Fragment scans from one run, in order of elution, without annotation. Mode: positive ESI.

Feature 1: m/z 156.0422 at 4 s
72.9374 10
74.0965 10
95.1056 5
96.9374 6
100.9762 5
102.9477 8
113.9633 13
130.0631 9
131.9741 12
132.9583 8
142.9670 11
150.9684 8
156.0420 100

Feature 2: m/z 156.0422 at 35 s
72.9375 9
74.0967 16
79.0463 4
90.9476 7
102.9483 6
113.9636 16
130.0633 5
131.9743 9
132.9589 8
156.0420 100

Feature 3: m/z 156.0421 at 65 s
72.9373 20
74.0966 8
91.9489 4
113.9636 26
130.0629 6
131.9741 18
132.9586 9
142.9676 7
156.0421 100

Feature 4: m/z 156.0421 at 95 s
72.9376 18
74.0967 12
90.9480 6
96.9375 6
113.9635 29
130.0633 9
131.9743 11
142.9671 10
150.9691 7
156.0421 100

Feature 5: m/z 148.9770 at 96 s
71.9293 9
89.9399 27
90.8983 5
90.9031 43
99.9905 6
105.9629 100
107.9502 29
121.0282 26
121.9066 7
125.9609 29
130.9662 27
131.9299 10
148.9773 48

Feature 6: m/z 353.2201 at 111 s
62.9172 5
124.0870 23
148.0872 10
176.0162 5
230.1402 100

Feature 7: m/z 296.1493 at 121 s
102.0114 5
131.0482 5
213.1136 33
237.0911 6
237.1130 45
254.1406 56
255.1242 24
278.1373 7
296.1479 100

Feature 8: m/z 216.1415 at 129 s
67.0187 3
92.0528 13
151.9381 4
176.1465 18
216.1416 100

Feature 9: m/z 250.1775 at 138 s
95.0856 4
109.1010 4
131.8931 2
202.9580 3
227.0390 3
250.1775 100

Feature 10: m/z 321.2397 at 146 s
54.0027 5
69.0705 6
129.0784 6
181.1283 8
321.2398 100

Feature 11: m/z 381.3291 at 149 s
81.1024 3
129.0478 15
145.0426 17
381.3293 100

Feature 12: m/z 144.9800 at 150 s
62.9294 18
103.9555 13
121.9661 100

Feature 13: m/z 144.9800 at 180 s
62.9294 20
103.9556 12
121.9661 100

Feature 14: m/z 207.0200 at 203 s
56.9954 5
115.9640 100
125.0985 7
133.9747 24
165.9900 6
184.0013 11

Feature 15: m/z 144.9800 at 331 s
62.9295 20
103.9555 12
121.9661 100

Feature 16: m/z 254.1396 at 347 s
57.0703 6
60.0450 10
69.0702 9
83.0858 10
118.1418 7
143.9653 7
147.0835 6
212.2368 14
254.1408 100

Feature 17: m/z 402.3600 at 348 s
283.2628 100
284.2659 13
402.3586 16

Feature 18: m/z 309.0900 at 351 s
121.9662 6
138.9928 5
210.0086 4
227.0351 17
228.0193 8
229.0143 12
268.0617 100
269.0634 5
309.0893 10

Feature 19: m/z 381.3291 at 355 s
67.0481 4
92.0833 4
129.0477 18
145.0428 25
233.0340 4
262.7709 4
293.9563 5
363.3206 9
381.3297 100

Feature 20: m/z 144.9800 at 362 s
62.9294 20
103.9555 14
121.9661 100

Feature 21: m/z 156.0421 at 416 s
72.9374 31
74.0969 8
84.9375 5
90.9476 8
96.9377 5
102.9481 6
113.9638 40
118.9430 6
131.9743 21
132.9587 32
137.9651 6
140.9509 6
142.0771 4
142.9665 19
150.9695 5
156.0419 100

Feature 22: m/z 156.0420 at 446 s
72.9374 30
74.0967 21
77.9247 4
84.9377 7
90.9476 7
96.9376 6
102.9481 7
113.9634 45
114.9643 8
115.9638 7
119.9506 5
130.0628 6
131.9744 18
142.9669 10
150.9688 5
156.0420 100

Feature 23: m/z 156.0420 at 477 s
61.9614 5
72.9372 25
74.0966 11
84.0031 5
102.9484 6
113.9637 26
114.9650 5
130.0630 13
131.9739 11
132.9583 8
142.9674 11
150.9691 6
156.0420 100

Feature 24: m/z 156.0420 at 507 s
62.0239 5
69.9088 5
71.0467 5
72.9373 26
74.0967 21
76.0595 4
90.9476 10
96.9376 7
113.9635 35
131.9742 21
132.9592 6
150.9690 7
156.0419 100

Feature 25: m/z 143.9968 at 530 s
84.9598 100
97.0080 5
102.9704 21
120.0234 4
121.9661 20
122.0189 38
134.0121 4

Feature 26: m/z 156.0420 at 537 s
72.9373 25
74.0966 24
84.9376 4
90.9474 6
102.9481 6
113.9638 41
115.9641 4
128.0305 5
130.0630 10
131.9744 17
132.9586 6
132.9765 6
142.9667 7
156.0421 100

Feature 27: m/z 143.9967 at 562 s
84.9597 100
102.9704 24
120.0238 5
120.9810 6
121.9657 13
122.0190 47

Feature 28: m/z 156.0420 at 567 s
61.9516 3
72.1036 3
72.9373 26
73.9378 6
74.0967 9
90.9476 9
113.9633 33
114.9653 4
130.0634 4
131.9738 8
132.9582 6
137.9647 6
142.9669 7
156.0419 100

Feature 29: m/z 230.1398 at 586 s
84.9598 45
124.0858 6
174.8999 10
180.9226 6
192.9110 46
210.9212 10
230.1396 100

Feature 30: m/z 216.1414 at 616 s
92.0526 19
92.9016 4
130.8456 4
133.9271 8
134.9544 6
151.9380 36
152.9644 10
176.1465 8
216.1413 100

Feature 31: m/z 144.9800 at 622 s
62.9294 20
103.9554 15
121.9660 100

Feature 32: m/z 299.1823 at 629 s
66.9565 4
145.9453 5
268.2629 27
282.2787 9
299.1831 100

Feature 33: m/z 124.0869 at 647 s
63.8676 3
115.6973 3
116.9721 5
124.0870 100

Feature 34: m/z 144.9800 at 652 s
62.9294 15
103.9555 13
121.9661 100

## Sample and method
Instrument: Q Exactive
Study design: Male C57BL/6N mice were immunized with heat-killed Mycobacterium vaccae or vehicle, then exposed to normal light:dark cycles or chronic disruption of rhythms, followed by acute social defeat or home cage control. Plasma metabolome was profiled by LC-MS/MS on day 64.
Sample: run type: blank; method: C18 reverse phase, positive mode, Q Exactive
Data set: ONR Primary - plasma
Repository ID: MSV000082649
